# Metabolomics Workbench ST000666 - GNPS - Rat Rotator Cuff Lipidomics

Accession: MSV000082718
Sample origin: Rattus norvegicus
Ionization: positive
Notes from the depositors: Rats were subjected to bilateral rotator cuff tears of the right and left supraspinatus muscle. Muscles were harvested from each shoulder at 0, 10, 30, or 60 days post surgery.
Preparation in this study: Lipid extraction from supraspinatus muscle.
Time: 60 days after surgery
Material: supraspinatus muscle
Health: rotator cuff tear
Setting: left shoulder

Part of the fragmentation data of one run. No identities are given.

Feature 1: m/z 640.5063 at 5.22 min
608.4647=100; 605.4772=31; 293.2112=14; 184.0725=13; 640.5135=11; 313.2709=10; 367.2462=9; 590.4556=5; 311.2532=4; 465.3527=2

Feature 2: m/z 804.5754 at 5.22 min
608.4650=100; 605.4796=83; 293.2107=47; 367.2475=30; 640.5131=24; 184.0726=23; 313.2745=19; 786.5875=14; 629.4783=13; 477.3581=10; 507.2957=10; 465.3560=9; 505.3906=8; 786.4847=8; 590.4498=7; 786.6187=7; 640.4734=7; 589.4850=7

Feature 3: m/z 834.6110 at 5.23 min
649.5178=100; 804.5602=80; 608.4622=11; 605.4760=9; 786.5842=9; 293.2103=6; 184.0731=6; 799.5656=4; 629.4742=4; 804.4744=3; 507.3330=3; 745.4789=2; 816.5667=2; 631.4916=2; 604.5278=2

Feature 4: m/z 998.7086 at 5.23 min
998.7023=100; 649.5187=42; 834.5990=37; 834.5357=31; 804.5496=11; 604.5346=3; 910.6111=2; 605.4800=2; 980.6887=2; 799.5692=2; 786.5890=2; 962.6825=1; 293.2095=1; 817.5742=1; 740.4842=1; 816.5902=1; 313.2744=1

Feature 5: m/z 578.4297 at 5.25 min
578.4341=100; 59.0624=40; 195.0314=3

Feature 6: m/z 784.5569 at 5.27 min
758.5684=100; 599.5032=63; 184.0730=19; 701.5612=18; 617.5133=18; 313.2747=6; 609.4028=3; 277.2157=2; 439.3423=2; 589.4808=2

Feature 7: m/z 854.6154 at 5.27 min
784.5717=100; 854.6158=86; 599.5036=41; 758.5685=17; 184.0732=6; 313.2760=4; 609.3949=3; 617.5051=2; 589.4750=2; 493.3828=2; 701.5640=2; 439.3046=2

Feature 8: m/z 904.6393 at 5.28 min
904.6385=100; 854.6013=83; 784.5760=21; 599.5020=12; 627.5275=9; 784.5132=9; 758.5688=5; 853.6078=4; 493.3890=4; 625.5217=3; 626.5143=3; 886.6053=3; 605.5525=2; 836.5989=2; 613.4777=2; 609.3951=2; 184.0724=2; 854.4650=2

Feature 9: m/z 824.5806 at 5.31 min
824.5807=100; 575.5029=14; 760.5759=12; 760.5215=10; 184.0731=7; 599.5015=4; 806.5677=4; 624.5063=3; 651.5316=2; 807.5344=2; 789.5846=1; 619.4854=1; 615.4936=1; 649.4407=1; 771.5758=1; 313.2724=1; 665.5164=1; 623.5054=1

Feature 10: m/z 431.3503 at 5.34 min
237.0827=100; 195.0354=67; 431.3522=37; 167.0697=7; 116.9675=3; 151.0753=2

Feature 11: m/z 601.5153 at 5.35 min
601.5162=100; 237.0822=50; 431.3511=33; 195.0355=31; 431.1125=5; 167.0688=2; 207.1013=1; 413.3397=1; 265.2508=1; 151.0750=1; 403.3652=1; 314.2764=1

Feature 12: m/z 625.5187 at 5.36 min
625.5178=100; 601.5161=50; 339.2903=10; 195.0352=9; 431.3517=5; 237.0816=4; 601.4191=3; 203.1769=1; 431.1126=1; 265.2503=1

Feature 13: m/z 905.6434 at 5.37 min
754.5375=100; 905.6536=97; 184.0730=11; 625.5193=3; 887.6709=3

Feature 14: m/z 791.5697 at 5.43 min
766.5385=100; 791.5615=75; 575.5005=69; 469.3655=44; 293.2123=13; 493.2837=13; 184.0728=12; 605.4772=10; 577.5082=8; 625.5102=7; 439.3174=7; 731.5322=6; 749.5563=5; 493.3178=3; 650.5148=3; 633.4937=3; 521.3432=2; 59.0629=2

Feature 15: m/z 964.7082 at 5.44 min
805.5582=100; 820.6079=26; 820.5464=15; 625.5225=5; 184.0736=4; 491.3754=3; 613.4781=3; 803.5530=2; 505.3455=2; 946.6447=2

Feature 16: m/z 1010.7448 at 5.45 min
1010.7487=100; 990.7181=75; 805.5559=19; 964.6926=12; 627.4596=6; 820.5925=4; 293.2117=3; 964.6225=3; 921.6869=3; 277.2171=3; 905.6788=3; 903.6877=3; 505.3539=2; 613.4785=2; 992.7285=2; 611.4646=2; 545.3883=2; 799.5782=2

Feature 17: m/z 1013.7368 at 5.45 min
1013.7265=100; 1010.7482=74; 990.7159=23; 805.5610=6; 990.6152=2; 964.6433=2; 964.6910=2

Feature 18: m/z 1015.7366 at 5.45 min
1015.7234=100; 1013.7245=62; 1010.7440=23; 990.7241=8; 1013.6294=4; 1010.6618=3; 927.6151=2; 805.5638=2

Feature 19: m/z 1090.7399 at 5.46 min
1090.7488=100; 1015.7197=52; 1061.7070=51; 1013.7072=15; 1010.7473=3; 990.7167=2; 1018.7235=1; 1043.6978=1; 1010.7053=1

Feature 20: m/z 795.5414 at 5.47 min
778.5380=100; 184.0731=13; 626.5225=4; 778.2333=3

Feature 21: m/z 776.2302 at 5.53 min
689.5582=100; 776.2316=26; 184.0733=18; 355.0690=12; 371.1017=11; 445.1202=6; 429.0892=6; 503.1060=4; 299.0617=4; 741.1929=4; 593.4529=3; 359.0270=3; 717.4407=3; 281.0501=2

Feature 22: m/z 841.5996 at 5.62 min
841.6011=100; 754.5369=81; 184.0734=12; 823.5940=5; 783.5641=2

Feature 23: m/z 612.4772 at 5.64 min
577.5190=100; 383.3294=92; 491.3748=10; 612.4708=9; 365.3219=8; 577.3622=8; 463.3763=6; 177.1248=5; 473.3651=4; 445.3664=4; 177.0908=4; 167.0690=4; 325.2887=3; 253.1924=3; 301.2900=3; 299.2702=2; 427.3523=2; 382.1257=2

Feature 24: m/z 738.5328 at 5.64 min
730.5389=100; 184.0733=33; 597.4879=12

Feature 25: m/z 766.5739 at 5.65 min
621.4856=100; 762.5065=88; 752.5235=21; 625.5160=15; 577.5167=13; 742.5435=12; 730.5345=7; 493.3154=7; 293.2087=6; 605.4753=6; 184.0728=5; 439.3395=5; 597.4870=4; 341.3044=3; 693.4395=3; 749.5637=3; 748.5667=2

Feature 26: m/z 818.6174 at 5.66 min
792.5582=100; 184.0723=22; 521.3461=19; 766.5486=19; 629.4792=13; 491.3737=12; 293.2112=11; 621.4841=10; 762.5098=9; 631.4880=6; 493.3148=6; 651.5326=6; 625.5188=5; 783.5782=5; 752.5234=4; 465.3567=4; 801.5792=4; 757.5610=3

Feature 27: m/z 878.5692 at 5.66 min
818.5782=100; 792.5597=34; 521.3445=16; 629.4712=13; 184.0734=12; 491.3708=11; 293.2094=8; 759.4312=4; 766.5866=4; 766.5508=4; 801.5836=3; 621.4889=3; 762.5101=3; 819.4767=3; 783.5728=3; 766.5266=3; 631.4894=3; 493.3180=3

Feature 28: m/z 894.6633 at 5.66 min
878.5673=100; 818.5912=46; 878.6426=44; 792.5583=16; 521.3474=8; 629.4697=7; 184.0738=7; 491.3733=5; 818.4960=5; 575.5094=4; 766.5262=4; 493.3948=3; 783.5673=3; 762.5062=3; 293.2084=3; 621.4803=3; 549.4033=3; 878.7975=3

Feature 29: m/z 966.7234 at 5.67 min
894.6364=100; 878.5565=29; 818.5870=28; 878.6474=25; 878.6025=16; 878.5157=11; 792.5554=10; 894.7297=5; 575.5051=5; 931.6651=4; 589.4788=4; 695.4922=4; 878.8145=4; 818.4883=3; 766.5475=3; 521.3448=3; 823.6048=3; 894.5190=3

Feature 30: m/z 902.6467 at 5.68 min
768.5529=100; 902.6495=73; 715.5743=33; 184.0732=12; 603.5335=8; 627.5336=6; 884.6487=6; 601.5160=3; 605.5519=3; 715.4902=3; 885.6061=2

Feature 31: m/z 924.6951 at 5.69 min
902.6385=100; 768.5539=39; 730.5370=27; 902.8181=25; 902.5523=25; 715.5696=17; 603.5312=13; 906.6692=9; 601.5119=7; 184.0728=6; 884.6548=4; 605.5508=4; 575.5010=3; 849.6036=2; 627.5267=2; 615.4951=2; 293.2124=2

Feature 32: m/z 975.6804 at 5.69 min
924.6617=100; 781.5552=90; 902.6403=22; 730.5395=16; 780.5542=12; 184.0724=11; 768.5569=8; 906.6830=7; 922.6860=6; 902.8167=6; 924.7787=5; 940.6949=4; 603.5307=2; 627.5383=2

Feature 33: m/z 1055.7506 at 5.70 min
975.6894=100; 781.5596=46; 975.5926=16; 924.6848=10; 780.5597=6; 924.6460=4; 924.6170=4; 940.6877=3; 902.6382=3; 184.0741=3; 922.7001=3; 906.6778=3; 780.5347=2; 957.6678=2

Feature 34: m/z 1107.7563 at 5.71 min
1107.7528=100; 1071.7271=56; 1055.7261=16

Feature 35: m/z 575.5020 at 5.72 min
489.3946=100; 429.3737=80; 575.5013=79; 419.3528=78; 177.0898=17; 479.3672=16; 479.3898=10; 401.3665=9; 479.2519=5; 233.1564=5; 461.3602=5; 345.2786=5; 191.1434=4; 149.0940=4; 277.2195=4; 373.3135=4; 293.2096=4; 151.0771=4

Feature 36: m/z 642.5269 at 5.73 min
575.5035=100; 507.4025=67; 489.3975=65; 419.3496=60; 429.3722=55; 313.2731=39; 642.5271=37; 467.3690=35; 575.3573=31; 591.4966=23; 573.4880=15; 479.3750=13; 335.2600=12; 589.4907=10; 243.2111=8; 261.2209=8; 277.2164=8; 607.5009=7

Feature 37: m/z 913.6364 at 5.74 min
854.5683=100; 184.0728=16; 802.5361=5; 855.5724=4; 653.5438=3; 577.5169=2

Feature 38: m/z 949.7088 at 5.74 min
854.5681=100; 949.6992=49; 913.6453=42; 855.5810=9; 653.5428=9; 802.5357=3; 184.0733=3; 671.4903=2

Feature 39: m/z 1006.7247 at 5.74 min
1006.7245=100; 854.5662=37; 949.6995=29; 913.6544=13; 949.6283=10; 949.5049=4; 913.5745=4; 855.5703=3; 949.5387=2; 653.5361=2; 914.6833=2; 931.6477=1; 854.6495=1; 641.4417=1; 953.6719=1; 802.5415=1; 971.6966=1; 653.5604=1

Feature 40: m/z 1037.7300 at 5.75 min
1006.7255=100; 1037.7280=89; 949.6999=25; 854.5628=22; 1006.6633=11; 949.5081=4; 913.6955=4; 913.6545=3; 913.6138=3; 949.6107=3; 653.5413=2; 988.7132=2

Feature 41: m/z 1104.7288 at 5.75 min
1104.7253=100; 1037.7129=70; 1006.7231=43; 949.6852=9; 854.5697=6; 913.5725=1

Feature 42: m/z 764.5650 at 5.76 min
756.5555=100; 184.0737=88; 623.4989=6; 579.5242=3

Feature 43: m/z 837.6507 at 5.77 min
652.5377=100; 830.5720=24; 651.5344=11; 184.0735=11; 837.6409=3

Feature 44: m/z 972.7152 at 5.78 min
972.7045=100; 756.5549=72; 652.5353=57; 950.7042=45; 950.6027=23; 837.5463=20; 651.5359=11; 184.0732=10; 911.6582=8; 911.5717=7; 937.6755=5; 919.6646=4; 903.6674=4; 627.5382=4; 627.4622=3; 950.5215=3; 911.6078=2; 911.7072=2

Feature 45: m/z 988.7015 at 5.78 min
988.7065=100; 972.6971=88; 756.5505=32; 950.6905=27; 652.5360=19; 950.5835=10; 837.5496=10; 937.6774=6; 954.6909=6; 778.5380=6; 919.6630=6; 911.6180=6; 911.6620=6; 651.5421=5; 627.4637=4; 950.6219=4; 972.7687=4; 652.5672=3

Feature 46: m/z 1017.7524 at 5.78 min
1017.7578=100; 988.7013=69; 972.7051=34; 756.5527=12; 950.6780=6; 652.5418=6; 950.7198=4; 651.5345=3; 937.6689=3; 837.5462=3; 853.6100=2; 950.6122=2; 911.6752=2; 972.5650=2; 59.0630=2; 970.7147=2; 950.5670=2; 919.6617=2

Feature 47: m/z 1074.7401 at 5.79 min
1017.7576=100; 1074.7504=87; 988.7062=26; 972.6988=7; 756.5522=5; 972.6420=4; 950.6183=3; 972.7361=3; 880.5818=2; 613.4742=2; 652.5482=2

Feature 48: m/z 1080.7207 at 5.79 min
1080.7238=100; 1074.7502=83; 1017.7520=54; 988.7039=11; 972.7077=4; 988.6675=3; 1074.6420=3; 1056.7096=3; 950.6974=2

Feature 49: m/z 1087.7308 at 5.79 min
1080.7218=100; 1087.7368=66; 1074.7561=40; 1017.7443=10; 1017.7776=8; 1080.8173=5; 988.6887=4; 1017.6926=4; 1017.6469=2; 589.4834=2; 756.5559=2; 988.7315=2; 1074.6674=2

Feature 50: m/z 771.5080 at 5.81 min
718.5355=100; 184.0733=35; 771.5181=26; 708.5900=4; 703.5782=4; 708.5350=2

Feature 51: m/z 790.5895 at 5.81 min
718.5359=100; 649.5098=61; 771.5273=29; 184.0733=27; 771.5760=13; 648.5045=10; 605.5393=10; 708.5639=6; 647.5130=5; 703.5784=4; 491.3039=4; 603.5416=3; 601.5202=3; 577.5177=3; 195.0006=3; 604.5391=2; 385.2686=2; 755.5438=2

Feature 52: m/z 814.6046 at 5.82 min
792.5533=100; 756.5528=82; 184.0732=33; 814.6009=26; 673.5099=6; 790.5626=6; 718.5390=2; 649.5115=2

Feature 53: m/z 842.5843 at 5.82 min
756.5522=100; 792.5508=55; 184.0729=23; 814.5980=17; 814.5382=13; 673.5107=7; 784.5692=3

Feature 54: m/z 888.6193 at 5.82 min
628.5368=100; 830.5702=98; 852.5511=28; 627.5340=17; 756.5517=13; 184.0732=11; 341.3041=7; 792.5528=6; 342.3095=5; 842.5957=5; 669.4835=5; 852.6407=4; 793.4800=3; 814.6030=2

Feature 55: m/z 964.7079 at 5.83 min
628.5388=100; 830.5674=94; 964.7051=40; 888.5857=36; 627.5363=18; 184.0728=9; 341.3050=8; 852.5466=8; 342.3098=6; 756.5530=4; 852.5945=4; 792.5460=3

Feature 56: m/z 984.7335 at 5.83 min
984.7254=100; 830.5668=71; 628.5363=65; 964.7016=46; 888.5822=13; 627.5358=13; 964.6367=10; 852.5510=6; 888.6289=5; 341.3055=4; 342.3097=4; 293.2093=4; 605.4748=3; 895.6575=3; 966.7167=3; 949.6592=3; 929.6679=3; 756.5494=2

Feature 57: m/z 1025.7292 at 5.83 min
1025.7371=100; 984.7239=76; 830.5648=37; 628.5370=30; 964.6937=30; 831.5748=19; 888.5875=7; 984.6274=4; 467.3758=4; 888.6717=4; 966.6711=3; 313.2734=3; 964.6075=3; 293.2090=2; 589.4784=2; 888.5516=2; 605.4760=2; 831.5289=2

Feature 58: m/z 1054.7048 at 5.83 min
1025.7373=100; 984.7343=47; 830.5714=33; 831.5745=33; 628.5352=21; 964.7094=17; 984.6694=12; 1025.6628=11; 1025.5721=6; 888.5481=6; 1025.6221=5; 888.6288=5; 888.5701=5; 852.5624=4; 627.5245=3; 467.3713=3; 964.6346=3; 184.0750=3

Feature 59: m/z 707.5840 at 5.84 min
707.5831=100; 184.0730=32; 185.0753=18; 186.0771=16; 187.0799=4; 689.5720=2; 701.5515=2; 701.5113=1; 188.0797=1; 701.4540=1; 701.4932=1

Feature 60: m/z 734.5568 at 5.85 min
725.5558=100; 666.4818=45; 542.4889=38; 734.5651=13; 707.5853=8; 437.2884=3; 184.0726=2

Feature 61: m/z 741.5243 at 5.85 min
597.4874=100; 738.5061=77; 725.5555=29; 741.5339=20; 666.4819=12; 311.2574=10; 542.4908=6; 682.4568=4; 734.5688=4; 707.5895=3; 600.4970=2

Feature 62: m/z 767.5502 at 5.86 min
577.5175=100; 578.5213=31; 767.5436=17; 597.4880=15; 738.5092=13; 741.5308=10; 625.5152=8; 749.5483=7; 749.5217=6; 725.5539=5; 575.5029=5; 184.0729=4; 750.5323=3; 439.2945=3; 339.2865=3; 732.5421=3; 731.5262=2; 734.5718=2

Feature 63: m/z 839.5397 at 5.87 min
651.5338=100; 839.5449=60; 836.5439=37; 781.5576=35; 698.5217=31; 654.5475=7; 653.5403=5; 184.0727=5; 627.5337=4; 780.5571=3; 697.5184=3; 812.5450=3; 341.3064=2

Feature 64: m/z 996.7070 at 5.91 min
996.6977=100; 806.5666=60; 627.5356=54; 887.5724=17; 887.6384=16; 864.6215=10; 341.3063=6; 805.5573=3; 827.4684=2; 746.4698=2; 908.6045=2; 605.4774=1

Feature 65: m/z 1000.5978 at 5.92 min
806.5682=100; 996.7044=34; 1000.5975=27; 184.0732=9; 627.5336=5; 887.5710=3

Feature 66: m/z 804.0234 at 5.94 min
794.5692=100; 745.5575=78; 801.5775=41; 782.5700=23; 184.0721=23; 521.3503=17; 605.4769=11; 744.5573=7; 502.3329=7; 293.2130=6; 467.3709=6; 759.5729=5; 783.5563=5; 493.3893=3; 785.5817=3; 801.4681=3; 794.6596=2; 633.5059=2

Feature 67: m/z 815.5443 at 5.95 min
757.5554=100; 810.5905=87; 184.0732=26; 810.5113=15; 745.5562=15; 756.5561=10; 794.5768=10; 815.5410=10; 803.5964=8; 630.5488=8; 629.5430=5; 616.1793=4; 674.5211=4; 809.5746=4; 797.5881=4; 185.0770=4; 669.4873=3; 803.5374=3

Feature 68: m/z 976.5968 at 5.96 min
856.5858=100; 782.5680=96; 184.0732=20; 828.5493=17; 976.5953=5; 923.6978=3; 645.4825=3; 769.4817=3; 613.4832=2; 905.6815=2

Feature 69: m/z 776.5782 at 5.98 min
776.5773=100; 729.5898=50; 184.0734=33; 635.5021=19; 718.5377=14; 591.5329=3; 604.5360=3; 759.5560=3; 711.5876=1

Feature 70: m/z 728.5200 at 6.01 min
718.5376=100; 728.5213=50; 184.0727=26; 369.3505=18; 383.3157=4; 669.4432=3; 421.2926=3; 545.4522=3; 553.4091=2; 589.4857=2; 523.4684=2

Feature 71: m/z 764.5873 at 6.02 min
623.5014=100; 756.5545=14; 337.2739=9; 706.5372=9; 184.0733=9

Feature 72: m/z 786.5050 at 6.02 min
623.5030=100; 764.5240=29; 184.0729=14; 337.2731=12; 645.4810=6; 706.5369=4; 603.5331=3; 743.4601=3

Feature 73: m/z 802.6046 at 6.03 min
786.5901=100; 744.5529=79; 802.5948=47; 623.5024=42; 184.0729=24; 645.4849=13; 786.4948=12; 764.5244=11; 743.4609=9; 603.5349=6; 785.5778=4; 784.5848=3; 619.4655=2

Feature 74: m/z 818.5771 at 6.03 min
818.5698=100; 744.5539=41; 802.5721=32; 786.5885=26; 184.0726=20; 786.5046=11; 623.5014=9; 802.4825=5; 760.5809=3; 645.4796=3; 743.4655=3; 764.5213=3; 784.5771=2; 619.4680=2; 783.5845=2; 520.3386=2; 801.5804=2; 800.6031=2
